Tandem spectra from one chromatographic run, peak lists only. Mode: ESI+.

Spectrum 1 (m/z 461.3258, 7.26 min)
mz,intensity
107.087,61
123.123,53
152.091,62
173.095,50
175.073,55
233.071,50
253.077,49
322.226,53
360.280,54
399.288,67
409.304,54
415.367,71
427.200,87
440.305,61
441.337,104
443.360,55
445.357,54
458.357,108
459.208,65
459.288,51
459.341,149
461.322,999

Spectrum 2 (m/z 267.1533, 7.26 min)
mz,intensity
110.095,75
123.056,103
167.088,85
181.077,73
191.092,84
249.109,71
249.223,57
267.151,999

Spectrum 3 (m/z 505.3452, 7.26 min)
mz,intensity
121.106,31
149.058,34
209.093,33
217.130,43
239.138,38
241.064,40
261.089,41
265.160,36
295.136,42
316.140,38
317.158,34
342.316,44
399.149,32
425.341,47
487.329,36
489.289,58
502.301,51
502.379,249
503.302,45
503.345,40
503.390,45
505.350,999

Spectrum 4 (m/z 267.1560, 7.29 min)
mz,intensity
125.095,36
249.140,96
251.185,69
267.154,999

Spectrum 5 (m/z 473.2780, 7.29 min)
mz,intensity
111.116,132
145.092,109
163.110,102
167.143,184
186.016,122
189.109,220
212.992,100
233.071,241
235.148,109
257.148,135
259.081,271
261.101,190
287.064,192
289.165,128
299.245,171
343.131,158
371.188,126
371.218,164
417.212,135
453.324,126
455.315,137
471.331,999

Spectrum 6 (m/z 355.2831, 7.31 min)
mz,intensity
103.060,258
109.101,212
149.099,178
149.123,279
151.148,216
165.120,195
189.120,220
219.135,233
250.211,275
265.238,258
299.263,169
309.214,169
310.314,186
311.176,195
311.313,178
331.305,999
332.305,203
333.317,241
335.293,267
339.121,169
351.213,250
353.258,406

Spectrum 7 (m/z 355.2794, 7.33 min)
mz,intensity
83.092,84
109.107,104
118.087,125
121.098,104
127.107,102
146.118,98
170.136,104
212.168,86
227.123,106
229.189,78
239.167,96
255.153,76
264.174,70
265.262,86
271.100,78
314.267,86
331.284,176
331.301,172
332.303,147
340.293,96
353.277,211
355.275,999

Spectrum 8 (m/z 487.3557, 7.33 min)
mz,intensity
135.117,119
149.097,74
158.112,86
159.119,80
176.087,97
177.096,93
177.140,80
229.191,75
230.108,85
268.178,125
275.084,78
279.150,78
296.328,85
313.169,82
339.279,80
371.169,124
455.319,113
471.310,75
471.346,173
485.334,347
485.381,144
487.359,999

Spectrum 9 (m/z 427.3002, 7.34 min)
mz,intensity
109.100,509
125.094,678
149.063,580
149.131,526
195.104,669
199.095,500
201.128,749
214.171,544
215.131,598
217.200,598
227.132,482
297.216,687
311.286,491
324.329,553
344.166,491
381.317,624
399.246,518
407.342,874
408.322,482
410.344,615
425.328,999
425.376,482

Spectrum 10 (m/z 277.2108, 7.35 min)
mz,intensity
163.151,155
193.084,147
244.128,145
263.207,106
275.265,103
277.210,999

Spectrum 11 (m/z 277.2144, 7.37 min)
mz,intensity
112.971,54
147.112,118
149.016,136
163.146,126
193.110,159
237.108,177
277.211,999

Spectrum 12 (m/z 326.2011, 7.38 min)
mz,intensity
115.067,114
186.154,176
193.133,73
194.936,110
207.214,133
229.075,153
237.210,118
249.237,60
255.048,112
263.251,69
269.135,105
270.144,86
271.196,56
292.227,69
307.280,69
308.276,129
309.264,94
323.068,47
324.047,86
326.198,999

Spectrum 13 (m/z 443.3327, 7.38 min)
mz,intensity
97.107,47
110.108,55
160.126,47
179.059,65
197.075,58
213.172,49
227.186,85
233.076,172
239.193,59
247.173,48
257.187,50
289.087,51
315.067,48
379.286,60
385.349,53
387.262,49
409.335,51
415.372,50
425.362,89
441.251,77
441.327,205
443.335,999

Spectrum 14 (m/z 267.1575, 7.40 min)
mz,intensity
107.079,45
111.058,111
111.116,79
183.099,66
200.850,88
249.130,121
251.206,78
267.155,999

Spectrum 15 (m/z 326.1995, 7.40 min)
mz,intensity
78.981,424
95.081,412
107.004,999
113.099,500
123.129,699
139.110,674
141.130,687
165.165,487
177.158,574
189.078,537
199.019,387
207.854,649
212.173,874
266.265,162
269.110,487
269.140,437
279.268,612
291.174,437
299.198,749
307.276,437
309.226,362
309.275,724

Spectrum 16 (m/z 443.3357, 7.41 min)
mz,intensity
85.047,160
95.087,134
111.048,130
171.118,203
179.144,139
187.083,172
197.111,144
227.144,139
233.081,304
259.029,221
267.183,144
270.178,127
271.162,200
279.247,141
301.251,148
315.233,132
342.288,172
405.383,146
423.350,205
424.342,146
441.324,787
443.337,999

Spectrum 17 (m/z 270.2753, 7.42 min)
mz,intensity
85.104,67
88.076,42
96.090,52
102.078,72
113.116,52
137.124,81
151.157,66
185.158,51
186.186,44
200.170,42
200.208,47
233.231,60
243.031,39
251.239,35
270.274,999

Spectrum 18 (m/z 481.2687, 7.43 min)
mz,intensity
159.063,31
169.093,33
238.144,31
268.131,29
271.264,54
307.260,46
313.194,30
328.911,35
337.225,36
349.146,31
366.326,29
412.135,34
422.292,29
425.157,29
425.215,72
426.201,49
463.418,34
466.302,34
466.413,32
478.811,29
479.330,117
481.272,999

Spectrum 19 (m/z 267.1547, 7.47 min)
mz,intensity
249.128,999
251.205,383
251.220,493
251.249,739
264.932,547

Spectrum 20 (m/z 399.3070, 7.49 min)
mz,intensity
95.087,155
97.054,103
121.105,49
144.067,97
157.108,78
159.115,103
160.089,150
183.087,74
195.035,87
201.128,57
205.190,84
209.115,84
230.199,87
245.210,62
257.200,78
263.281,59
323.220,75
323.281,53
383.282,57
397.252,57
397.294,235
399.307,999

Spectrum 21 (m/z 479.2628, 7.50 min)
mz,intensity
137.130,280
139.142,333
207.092,274
207.208,339
217.125,304
227.203,374
233.059,274
233.121,321
243.096,315
263.185,298
279.202,274
283.089,350
287.268,356
311.080,362
399.341,391
413.343,450
431.362,572
432.362,409
459.354,999
477.305,496
477.334,532
477.375,374

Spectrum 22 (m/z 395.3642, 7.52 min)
mz,intensity
85.103,572
93.073,401
94.074,564
96.081,546
125.118,410
135.082,410
145.105,862
146.107,486
171.103,427
181.186,631
226.171,486
241.202,999
259.204,444
265.099,427
287.272,589
337.106,606
361.266,452
377.332,862
378.314,435
393.260,410
393.290,410
393.362,914

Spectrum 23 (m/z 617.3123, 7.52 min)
mz,intensity
161.137,27
170.121,24
179.069,43
189.110,24
195.050,40
227.193,26
259.036,107
269.132,84
275.009,24
315.089,164
316.102,27
331.090,49
333.104,24
367.238,24
389.160,67
487.164,36
543.241,65
561.225,44
615.346,31
615.401,52
615.438,80
617.306,999

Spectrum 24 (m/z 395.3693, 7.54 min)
mz,intensity
107.075,134
133.093,157
153.129,145
159.097,213
173.131,246
183.121,187
201.128,182
205.124,134
241.085,140
255.208,224
259.228,227
272.071,129
303.032,182
325.203,263
326.271,168
329.329,151
331.292,174
338.113,154
393.214,131
393.242,221
393.293,196
395.370,999

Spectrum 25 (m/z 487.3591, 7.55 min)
mz,intensity
186.092,316
195.060,368
213.048,361
215.056,414
231.118,421
233.148,283
252.101,453
258.196,316
279.238,375
281.102,309
311.150,316
313.304,316
321.235,473
441.292,335
458.280,407
467.302,348
468.353,401
470.355,302
484.304,375
485.240,493
485.272,578
485.352,999

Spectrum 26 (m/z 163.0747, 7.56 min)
mz,intensity
105.020,96
105.034,276
106.032,187
163.073,999

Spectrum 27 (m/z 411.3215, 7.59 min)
mz,intensity
95.091,205
107.080,167
109.098,158
127.064,167
177.164,155
201.157,375
217.193,177
231.193,153
252.190,170
287.245,165
315.211,234
317.326,158
324.266,158
391.344,215
393.282,191
393.338,416
395.329,349
409.244,234
409.298,330
409.327,387
409.365,239
411.325,999

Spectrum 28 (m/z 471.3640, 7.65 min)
mz,intensity
79.051,67
121.104,48
135.119,57
163.141,84
165.132,53
177.166,48
179.172,54
191.170,49
217.186,59
219.214,61
257.212,73
261.099,55
261.119,52
262.105,60
405.266,52
425.327,77
437.353,117
453.332,135
454.312,76
454.338,59
469.319,84
471.361,999

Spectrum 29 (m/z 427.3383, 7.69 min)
mz,intensity
97.100,69
120.092,60
127.112,72
149.140,69
160.081,66
163.153,67
195.141,61
201.130,81
239.209,56
267.143,61
278.151,53
287.252,53
314.153,55
357.245,68
385.352,55
388.257,65
389.360,71
391.352,62
393.328,56
425.326,136
425.349,113
427.336,999

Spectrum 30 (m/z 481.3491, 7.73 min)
mz,intensity
125.070,41
140.069,42
155.052,51
165.169,37
172.125,45
202.147,56
205.013,52
238.188,33
280.200,51
285.216,62
295.132,36
390.281,41
401.325,55
405.253,37
428.280,40
440.345,42
441.187,33
463.314,40
463.364,39
478.402,36
479.339,150
481.347,999

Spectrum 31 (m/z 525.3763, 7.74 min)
mz,intensity
105.070,60
139.075,65
159.115,87
195.097,70
207.099,72
210.131,100
211.099,187
251.053,67
267.128,102
279.196,68
284.180,64
293.129,74
328.213,76
387.280,59
505.432,77
522.335,146
522.411,65
523.282,155
523.346,629
523.448,67
523.850,65
525.373,999

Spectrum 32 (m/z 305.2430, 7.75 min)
mz,intensity
90.023,114
111.118,66
123.115,99
198.125,85
305.241,999

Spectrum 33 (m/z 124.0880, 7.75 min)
mz,intensity
123.085,87
124.037,123
124.062,343
124.085,999

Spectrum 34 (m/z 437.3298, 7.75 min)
mz,intensity
95.058,73
98.980,81
123.079,64
137.102,68
147.116,75
171.120,84
175.156,71
215.144,68
253.202,84
255.158,64
311.271,132
313.269,70
323.155,80
324.281,144
335.097,76
347.292,128
362.300,63
401.332,109
417.293,70
435.288,118
435.382,70
437.334,999

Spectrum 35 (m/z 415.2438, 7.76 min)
mz,intensity
95.041,359
97.068,484
119.091,343
127.107,375
171.115,291
237.231,338
274.192,260
309.274,546
310.274,265
329.257,338
341.230,338
376.313,307
379.337,572
395.311,281
396.408,260
399.317,260
399.360,349
413.196,291
413.241,505
413.278,401
413.322,999
413.378,828

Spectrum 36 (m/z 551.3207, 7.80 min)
mz,intensity
163.074,37
168.073,27
177.106,31
197.142,29
199.114,28
211.102,36
221.083,29
221.188,42
225.180,31
243.107,29
337.069,26
339.116,44
341.121,27
411.320,31
450.261,27
477.249,77
495.268,27
531.407,33
535.373,38
549.303,46
549.365,219
551.317,999

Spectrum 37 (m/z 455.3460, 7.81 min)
mz,intensity
97.072,282
161.086,201
169.096,221
173.119,178
182.159,185
184.105,201
185.127,191
193.122,263
199.136,191
217.150,191
237.135,224
243.156,178
245.235,208
319.211,214
325.131,198
369.247,230
381.078,178
435.325,188
435.367,243
437.391,178
453.338,804
455.345,999

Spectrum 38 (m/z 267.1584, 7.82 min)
mz,intensity
99.082,79
152.118,35
164.157,87
181.072,67
249.139,205
265.102,69
267.155,999

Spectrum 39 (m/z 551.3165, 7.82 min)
mz,intensity
171.791,34
211.076,35
233.161,30
243.069,39
253.129,29
293.130,34
302.146,32
345.181,46
388.397,36
423.181,34
449.176,30
449.249,73
451.283,52
477.209,48
477.246,31
495.262,54
496.252,31
534.447,30
548.386,37
549.312,92
549.382,126
551.317,999

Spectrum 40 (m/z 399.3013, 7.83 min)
mz,intensity
83.088,475
115.073,302
126.137,259
149.093,467
157.087,280
198.178,345
205.193,309
217.156,324
219.211,417
235.237,403
243.161,288
267.188,424
269.232,395
283.214,360
291.114,266
315.226,309
380.376,302
382.227,302
382.341,331
384.255,532
397.279,295
397.324,999

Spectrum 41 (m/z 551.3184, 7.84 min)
mz,intensity
133.089,96
162.097,109
211.095,102
239.118,87
292.166,102
311.208,85
325.140,82
327.192,89
338.085,105
339.301,127
375.030,112
405.331,83
433.342,105
449.254,149
451.284,150
515.336,76
548.286,76
548.356,87
549.295,120
549.378,557
549.466,120
551.320,999

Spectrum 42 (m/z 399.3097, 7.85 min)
mz,intensity
95.046,119
97.042,92
97.067,92
115.076,89
137.130,131
157.101,114
161.122,106
165.168,114
234.224,87
243.065,77
247.235,152
253.081,77
257.133,85
258.220,81
270.221,79
382.300,83
383.330,89
397.275,183
397.322,243
397.403,89
397.443,177
399.304,999

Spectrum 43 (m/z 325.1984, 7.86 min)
mz,intensity
97.047,50
107.051,56
160.010,10
188.105,60
265.262,30
270.118,43
283.249,42
305.286,58
323.256,39
325.197,999

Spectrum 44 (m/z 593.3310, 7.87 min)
mz,intensity
107.084,61
149.065,64
173.123,91
177.114,75
183.139,80
238.006,64
265.221,59
295.216,56
295.237,65
354.071,59
408.283,65
463.208,59
501.726,58
536.917,89
537.275,92
537.396,61
557.450,102
577.388,64
591.336,111
591.395,97
591.467,58
593.323,999

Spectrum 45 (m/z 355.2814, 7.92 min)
mz,intensity
93.039,217
141.165,289
168.125,289
216.911,283
226.107,96
231.149,283
283.263,247
310.173,295
312.330,193
313.298,313
331.246,470
331.292,999
332.306,349
332.902,102
333.289,253
336.342,301
339.296,229
353.158,156
353.212,367
353.232,271
353.286,174
353.351,174

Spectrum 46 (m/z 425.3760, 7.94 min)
mz,intensity
109.106,434
121.092,473
133.098,434
153.093,466
177.134,486
180.979,526
187.149,506
188.147,427
191.181,500
193.102,447
205.200,480
227.154,466
231.221,401
247.204,696
253.202,460
257.223,427
283.233,500
293.116,466
299.280,434
407.351,664
408.366,552
423.322,999

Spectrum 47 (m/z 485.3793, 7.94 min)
mz,intensity
112.031,30
173.098,22
183.104,21
183.212,17
195.070,29
207.084,19
226.152,35
244.157,14
309.288,30
318.314,14
365.336,17
388.222,19
391.329,29
391.830,19
408.305,17
433.416,33
443.295,13
451.459,20
482.297,35
482.411,17
483.384,19
485.380,999

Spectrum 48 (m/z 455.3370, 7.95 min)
mz,intensity
93.072,282
107.084,191
109.097,185
112.116,185
123.083,203
147.115,149
149.129,164
167.106,155
201.124,167
235.172,155
251.052,149
251.074,155
295.230,161
326.123,216
328.284,164
395.323,267
413.345,155
428.352,203
435.372,246
437.332,155
439.382,404
453.335,999

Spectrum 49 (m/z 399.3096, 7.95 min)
mz,intensity
95.047,999
109.071,302
145.103,381
211.155,453
221.097,309
239.060,237
255.168,256
255.214,296
256.209,453
311.248,256
353.283,243
363.222,217
365.286,223
366.320,329
381.343,276
383.351,296
397.203,427
397.295,769
397.329,480
397.368,158
397.441,302
397.470,526

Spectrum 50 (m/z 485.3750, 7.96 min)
mz,intensity
153.082,46
155.115,57
217.195,54
243.198,38
273.214,29
284.098,20
285.186,36
297.208,47
310.277,24
312.188,46
328.333,42
329.993,22
356.351,12
397.261,33
399.298,29
409.913,10
441.162,20
465.414,34
482.365,20
483.258,17
483.327,97
485.379,999

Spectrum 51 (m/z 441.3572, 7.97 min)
mz,intensity
80.096,57
95.081,38
125.095,55
155.075,50
171.115,40
185.128,40
187.116,47
189.172,38
233.073,52
243.206,41
353.186,40
382.357,40
406.310,44
421.195,49
421.321,42
423.319,57
425.330,130
425.346,159
439.258,54
439.306,45
439.356,116
441.354,999

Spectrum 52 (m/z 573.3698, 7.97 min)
mz,intensity
119.089,107
121.107,100
165.019,202
183.024,163
184.042,90
233.076,101
255.019,89
257.026,999
261.115,274
313.091,455
314.101,111
337.080,158
365.136,397
369.155,233
427.269,138
443.233,201
499.246,226
499.294,283
557.428,111
571.380,171
571.420,100
573.361,131

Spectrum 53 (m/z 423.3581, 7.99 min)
mz,intensity
153.165,132
177.163,129
180.991,259
215.175,143
217.193,224
237.054,159
239.139,183
243.142,175
243.204,164
246.223,159
259.219,154
268.195,156
297.222,132
309.238,183
311.114,180
323.333,159
349.127,132
367.169,218
397.274,143
405.340,132
405.356,164
423.358,999

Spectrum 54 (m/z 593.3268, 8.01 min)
mz,intensity
163.126,110
171.111,107
175.094,99
179.146,129
183.122,107
227.200,97
235.004,99
259.172,131
271.207,149
279.241,167
309.280,105
337.111,112
369.046,103
391.187,101
394.137,96
537.276,155
537.374,105
590.380,118
590.415,116
591.436,136
591.470,132
593.331,999

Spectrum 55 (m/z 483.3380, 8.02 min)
mz,intensity
95.047,507
97.106,343
107.088,320
113.071,539
127.077,312
135.123,414
169.089,500
181.080,273
201.157,289
219.182,578
219.211,343
257.215,500
333.275,570
355.308,453
378.229,265
393.340,312
446.419,273
464.360,617
466.345,382
466.379,445
481.354,999
481.402,328

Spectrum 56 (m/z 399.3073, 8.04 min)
mz,intensity
82.068,444
111.119,281
132.100,503
151.137,318
157.120,496
179.180,303
201.191,407
211.147,474
213.126,540
215.076,289
299.063,303
335.330,289
342.262,525
351.319,274
352.362,340
364.357,311
365.303,355
382.402,266
383.290,429
383.321,340
397.266,659
397.328,999

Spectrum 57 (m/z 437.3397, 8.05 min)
mz,intensity
172.121,8
173.076,8
173.133,22
175.108,9
181.115,8
189.127,13
213.124,18
213.162,8
215.140,8
231.121,12
244.743,8
253.189,9
254.200,9
263.184,8
270.240,7
327.284,8
353.253,9
419.339,20
420.322,9
421.380,16
435.318,22
437.337,999

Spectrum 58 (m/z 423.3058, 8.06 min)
mz,intensity
125.130,64
133.099,60
147.119,43
159.112,65
180.950,49
180.980,73
197.138,53
217.196,61
225.072,49
245.229,39
246.225,57
253.137,71
257.202,44
261.227,40
293.112,43
295.218,40
367.198,50
381.288,58
403.322,59
406.351,47
421.298,97
423.308,999

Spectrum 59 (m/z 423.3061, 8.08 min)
mz,intensity
95.089,100
97.085,69
145.062,115
177.169,109
180.991,122
199.004,75
203.148,84
205.165,90
207.169,84
219.171,95
223.140,90
225.168,95
246.212,70
269.223,76
271.211,81
293.110,154
323.289,97
339.269,75
376.276,86
393.333,89
421.363,70
423.310,999

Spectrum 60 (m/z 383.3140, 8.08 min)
mz,intensity
95.086,267
97.098,103
107.090,118
111.006,154
161.120,230
171.108,103
181.169,108
205.183,105
233.226,159
257.233,95
267.247,137
275.129,140
299.302,100
345.279,105
349.310,120
363.301,203
365.178,108
365.290,137
366.297,108
381.270,140
381.315,118
383.316,999

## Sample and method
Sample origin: Homo sapiens
Instrument: maXis
Study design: Skin swabs from human donor bodies decomposing outdoors at three facilities across seasons were profiled by untargeted LC-MS/MS. The study links metabolite changes during decomposition with microbial communities and aims to support postmortem interval prediction.
Method: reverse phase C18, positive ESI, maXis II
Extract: 80% methanol
Material: skin swab
Clinical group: deceased
Treatment: decomposition of donor body outdoors
Title: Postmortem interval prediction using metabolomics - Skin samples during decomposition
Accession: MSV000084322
